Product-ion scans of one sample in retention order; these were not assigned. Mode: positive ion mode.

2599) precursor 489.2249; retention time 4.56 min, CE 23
- vs (>60%): 489.226
- w (<5%): 453.182 / 368.055 / 315.918 / 218.027 / 156.930

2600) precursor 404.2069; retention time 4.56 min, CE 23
- vs (>60%): 309.234 / 199.029 / 172.690 / 151.212 / 148.835 / 129.361 / 102.266 / 68.509 / 67.283

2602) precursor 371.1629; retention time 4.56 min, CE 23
- vs (>60%): 371.163
- s (25-60%): 355.070
- m (5-25%): 273.919 / 239.896 / 203.158

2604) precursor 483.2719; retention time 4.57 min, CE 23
- vs (>60%): 467.359 / 237.141 / 73.917
- s (25-60%): 81.047

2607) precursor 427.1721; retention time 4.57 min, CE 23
- vs (>60%): 427.173
- m (5-25%): 414.333 / 401.666 / 385.150 / 133.034 / 122.840 / 108.857 / 108.011 / 67.092

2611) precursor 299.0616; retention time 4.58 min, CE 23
- vs (>60%): 299.062 / 225.127
- s (25-60%): 190.198 / 142.026 / 129.852

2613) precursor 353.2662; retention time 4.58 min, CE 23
- vs (>60%): 353.266
- m (5-25%): 338.404 / 273.744 / 146.822 / 81.936 / 51.928 / 50.918

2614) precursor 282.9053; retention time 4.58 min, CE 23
- vs (>60%): 282.279
- s (25-60%): 283.282 / 283.263 / 282.221

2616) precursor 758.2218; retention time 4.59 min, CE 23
- vs (>60%): 299.062
- s (25-60%): 503.107 / 429.089 / 415.037 / 359.029 / 355.070 / 281.051 / 239.095
- m (5-25%): 341.018 / 295.104 / 225.042 / 221.085 / 167.056 / 149.045
- w (<5%): 705.246 / 544.915 / 389.340 / 291.151 / 80.948

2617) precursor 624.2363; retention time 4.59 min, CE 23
- vs (>60%): 458.060 / 435.785 / 355.071 / 240.035 / 239.094

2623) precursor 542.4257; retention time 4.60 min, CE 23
- vs (>60%): 367.421 / 194.886 / 133.086 / 89.060 / 88.978 / 71.979

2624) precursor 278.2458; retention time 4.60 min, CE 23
- vs (>60%): 278.245
- m (5-25%): 199.728 / 164.916 / 164.387 / 117.548 / 112.544 / 105.651 / 91.184 / 84.741 / 76.309 / 75.715 / 70.730 / 65.132 / 61.518

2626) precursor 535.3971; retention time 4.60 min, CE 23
- vs (>60%): 535.397
- m (5-25%): 503.106 / 299.061 / 281.050 / 228.216 / 118.921 / 68.960

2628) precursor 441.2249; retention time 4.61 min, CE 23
- vs (>60%): 441.224
- w (<5%): 321.245 / 206.891 / 186.103 / 124.016 / 102.877 / 72.986

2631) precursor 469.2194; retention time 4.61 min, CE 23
- vs (>60%): 469.220
- m (5-25%): 60.930

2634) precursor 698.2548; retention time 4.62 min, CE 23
- vs (>60%): 369.121 / 295.103 / 239.094
- s (25-60%): 292.992 / 264.819 / 258.708 / 230.812 / 183.084 / 180.184 / 80.114

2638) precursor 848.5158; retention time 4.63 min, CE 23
- vs (>60%): 785.050 / 715.245 / 503.039 / 263.315 / 247.256 / 202.089 / 133.086 / 105.070
- s (25-60%): 261.142 / 239.749 / 124.893 / 111.120

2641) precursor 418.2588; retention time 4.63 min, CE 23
- vs (>60%): 262.707 / 184.232 / 156.177 / 89.964 / 81.110 / 65.971

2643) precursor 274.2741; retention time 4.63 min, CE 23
- vs (>60%): 274.274
- m (5-25%): 200.637 / 152.664 / 142.745 / 129.882 / 116.787 / 114.714 / 90.437
- w (<5%): 218.304 / 82.518 / 75.963 / 56.808

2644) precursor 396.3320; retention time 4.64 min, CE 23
- vs (>60%): 378.340 / 224.035 / 220.186 / 203.071 / 100.116 / 85.964 / 84.986

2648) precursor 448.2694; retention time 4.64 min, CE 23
- vs (>60%): 291.706 / 252.103 / 86.989 / 60.012

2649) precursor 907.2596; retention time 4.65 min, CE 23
- vs (>60%): 388.100 / 363.412 / 349.064 / 112.009

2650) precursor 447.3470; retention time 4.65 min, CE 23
- vs (>60%): 429.147 / 202.066
- s (25-60%): 188.190 / 167.840 / 108.969 / 108.035

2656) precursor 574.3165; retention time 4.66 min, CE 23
- vs (>60%): 527.218 / 446.807 / 213.666 / 212.372 / 173.524 / 142.671 / 131.104 / 100.491 / 99.516 / 93.594 / 83.231 / 82.359 / 72.600 / 64.125

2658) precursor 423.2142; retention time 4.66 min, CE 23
- vs (>60%): 423.214
- w (<5%): 363.594 / 190.635 / 180.426 / 170.189 / 162.459 / 158.215 / 141.292 / 130.037 / 105.158 / 86.267 / 80.416 / 65.717

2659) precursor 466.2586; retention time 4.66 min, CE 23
- vs (>60%): 342.407 / 179.336 / 169.690 / 148.416 / 112.802 / 108.451 / 80.631 / 61.314 / 58.467 / 58.223 / 51.405

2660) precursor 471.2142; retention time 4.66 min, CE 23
- vs (>60%): 471.213
- m (5-25%): 430.601 / 255.410 / 203.097 / 174.264 / 128.145 / 86.256 / 61.689 / 58.718

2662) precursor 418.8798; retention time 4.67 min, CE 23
- vs (>60%): 363.172
- s (25-60%): 307.110
- m (5-25%): 390.428 / 324.279 / 219.773 / 128.862 / 111.954 / 72.889

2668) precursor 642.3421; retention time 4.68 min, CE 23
- vs (>60%): 365.081 / 361.377 / 339.044 / 253.079 / 253.062 / 191.107 / 161.017

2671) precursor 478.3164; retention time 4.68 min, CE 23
- vs (>60%): 459.858 / 125.918 / 103.977 / 88.921 / 79.961

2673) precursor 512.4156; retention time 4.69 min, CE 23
- vs (>60%): 327.202
- s (25-60%): 460.696 / 439.083 / 409.769 / 398.299 / 332.294 / 301.808 / 299.042 / 239.181 / 198.982 / 160.120 / 134.079 / 111.856 / 99.024

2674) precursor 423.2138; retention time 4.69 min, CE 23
- vs (>60%): 401.172 / 365.194 / 327.027 / 280.069 / 139.076

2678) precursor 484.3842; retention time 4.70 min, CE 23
- vs (>60%): 202.066 / 89.060
- s (25-60%): 315.301 / 242.298 / 208.110 / 73.986 / 64.893

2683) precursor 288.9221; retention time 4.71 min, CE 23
- vs (>60%): 220.935
- s (25-60%): 147.060 / 128.151 / 101.075 / 90.977
- m (5-25%): 96.106

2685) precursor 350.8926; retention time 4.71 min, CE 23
- vs (>60%): 282.906 / 202.066 / 90.977
- s (25-60%): 200.180 / 86.025 / 59.933 / 52.984

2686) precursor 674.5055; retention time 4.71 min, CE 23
- vs (>60%): 89.060
- s (25-60%): 633.499 / 506.911 / 348.373 / 214.951 / 134.942 / 133.086 / 131.830 / 102.123

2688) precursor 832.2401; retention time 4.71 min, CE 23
- vs (>60%): 355.070
- s (25-60%): 299.063
- m (5-25%): 580.891 / 429.089 / 414.919 / 392.228 / 359.289 / 341.020 / 281.051 / 239.095 / 221.085 / 162.102 / 153.899 / 148.136

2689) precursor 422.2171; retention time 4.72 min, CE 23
- vs (>60%): 216.941 / 94.057 / 72.907 / 65.949 / 55.981

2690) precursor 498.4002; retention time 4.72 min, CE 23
- vs (>60%): 479.482 / 440.683 / 169.922 / 89.060
- s (25-60%): 193.953 / 180.002 / 154.086 / 111.083 / 66.993

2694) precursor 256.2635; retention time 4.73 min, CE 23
- vs (>60%): 256.263

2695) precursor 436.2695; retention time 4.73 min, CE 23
- vs (>60%): 277.837 / 234.498 / 192.221 / 113.202 / 92.594 / 83.623 / 76.733 / 67.570 / 66.858

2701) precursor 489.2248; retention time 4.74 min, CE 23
- vs (>60%): 489.225
- w (<5%): 466.007 / 260.752 / 212.784 / 129.886 / 96.876 / 63.077 / 62.935

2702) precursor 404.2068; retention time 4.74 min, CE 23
- vs (>60%): 324.503 / 230.813 / 137.239 / 95.295 / 88.577 / 85.671 / 79.237 / 63.099 / 56.070 / 54.499

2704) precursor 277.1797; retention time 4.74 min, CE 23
- vs (>60%): 277.180
- m (5-25%): 221.117 / 100.735 / 90.586 / 56.234
- w (<5%): 211.104 / 143.259 / 136.566 / 65.809 / 64.109

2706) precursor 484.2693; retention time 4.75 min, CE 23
- vs (>60%): 484.275
- m (5-25%): 133.086 / 87.924 / 67.776 / 67.717 / 62.558 / 52.178

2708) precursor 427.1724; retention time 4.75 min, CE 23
- vs (>60%): 427.173
- m (5-25%): 287.292 / 231.263 / 102.068 / 87.985

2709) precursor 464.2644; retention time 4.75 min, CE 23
- vs (>60%): 190.038 / 127.887 / 92.026 / 88.037

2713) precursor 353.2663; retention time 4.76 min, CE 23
- vs (>60%): 353.266
- m (5-25%): 213.078 / 212.949 / 211.998 / 185.078 / 85.045

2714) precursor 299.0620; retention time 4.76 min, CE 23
- vs (>60%): 299.061 / 225.127
- s (25-60%): 227.073 / 197.009 / 179.169 / 51.996

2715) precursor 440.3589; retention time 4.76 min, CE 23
- vs (>60%): 219.266 / 115.861 / 105.066 / 104.103 / 88.978

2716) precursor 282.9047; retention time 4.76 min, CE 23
- vs (>60%): 202.089 / 202.066
- s (25-60%): 121.997 / 116.020 / 69.988

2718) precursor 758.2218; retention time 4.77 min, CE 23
- vs (>60%): 503.107 / 429.089 / 299.062
- s (25-60%): 415.037 / 359.028 / 355.070 / 281.050
- m (5-25%): 395.191 / 341.019 / 340.995 / 295.104 / 239.095 / 225.044 / 221.085 / 202.089 / 167.056 / 149.045
- w (<5%): 758.218 / 673.516 / 396.823 / 358.211 / 102.120

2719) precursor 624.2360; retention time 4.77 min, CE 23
- vs (>60%): 367.408 / 334.103 / 295.103 / 154.843 / 69.048

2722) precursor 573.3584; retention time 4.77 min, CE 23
- vs (>60%): 236.059 / 202.089 / 193.395 / 133.207 / 99.421 / 94.743 / 87.743
- s (25-60%): 251.640 / 180.249 / 116.401 / 113.431

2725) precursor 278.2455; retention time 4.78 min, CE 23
- vs (>60%): 278.245
- m (5-25%): 249.211 / 222.825 / 176.022 / 98.132 / 53.019

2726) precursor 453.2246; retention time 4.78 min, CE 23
- vs (>60%): 453.225
- m (5-25%): 160.140 / 154.986 / 150.093 / 136.000 / 126.056 / 117.840 / 104.044 / 77.917 / 65.965

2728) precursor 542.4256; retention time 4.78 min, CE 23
- vs (>60%): 133.086 / 89.060
- s (25-60%): 542.429 / 525.402

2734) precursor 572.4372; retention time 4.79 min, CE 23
- vs (>60%): 514.352 / 480.785 / 291.337 / 267.795 / 206.226 / 164.903 / 133.086 / 90.055

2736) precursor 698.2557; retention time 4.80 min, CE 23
- vs (>60%): 369.122 / 295.103
- s (25-60%): 514.496 / 239.095 / 221.085 / 209.843 / 195.847 / 125.918 / 124.057

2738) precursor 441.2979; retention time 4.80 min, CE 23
- vs (>60%): 441.297
- m (5-25%): 239.011 / 177.911 / 58.921

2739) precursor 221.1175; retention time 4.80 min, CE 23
- vs (>60%): 221.117
- m (5-25%): 211.876 / 202.022 / 165.054 / 97.094 / 90.977
- w (<5%): 138.013 / 111.093 / 65.918 / 62.990

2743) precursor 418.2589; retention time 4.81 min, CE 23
- vs (>60%): 378.957 / 363.174 / 350.963 / 246.271 / 134.078 / 131.039 / 69.051

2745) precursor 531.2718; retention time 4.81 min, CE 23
- vs (>60%): 531.271
- m (5-25%): 379.387 / 286.135 / 106.036 / 105.001 / 57.086

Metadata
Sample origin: Homo sapiens
MS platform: Thermo Orbitrap Exploris 240
Study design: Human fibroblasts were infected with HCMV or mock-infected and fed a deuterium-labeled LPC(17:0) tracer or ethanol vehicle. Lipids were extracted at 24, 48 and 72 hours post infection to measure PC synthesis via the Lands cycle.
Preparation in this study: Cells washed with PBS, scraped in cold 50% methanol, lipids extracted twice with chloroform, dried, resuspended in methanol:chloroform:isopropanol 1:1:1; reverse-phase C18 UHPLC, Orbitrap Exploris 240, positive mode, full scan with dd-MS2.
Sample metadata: material: cultured fibroblast cells; strain: HFF-hTERT fibroblasts; time: 48 hours post infection; treatment: HCMV infection (TB40/E-GFP)
Project: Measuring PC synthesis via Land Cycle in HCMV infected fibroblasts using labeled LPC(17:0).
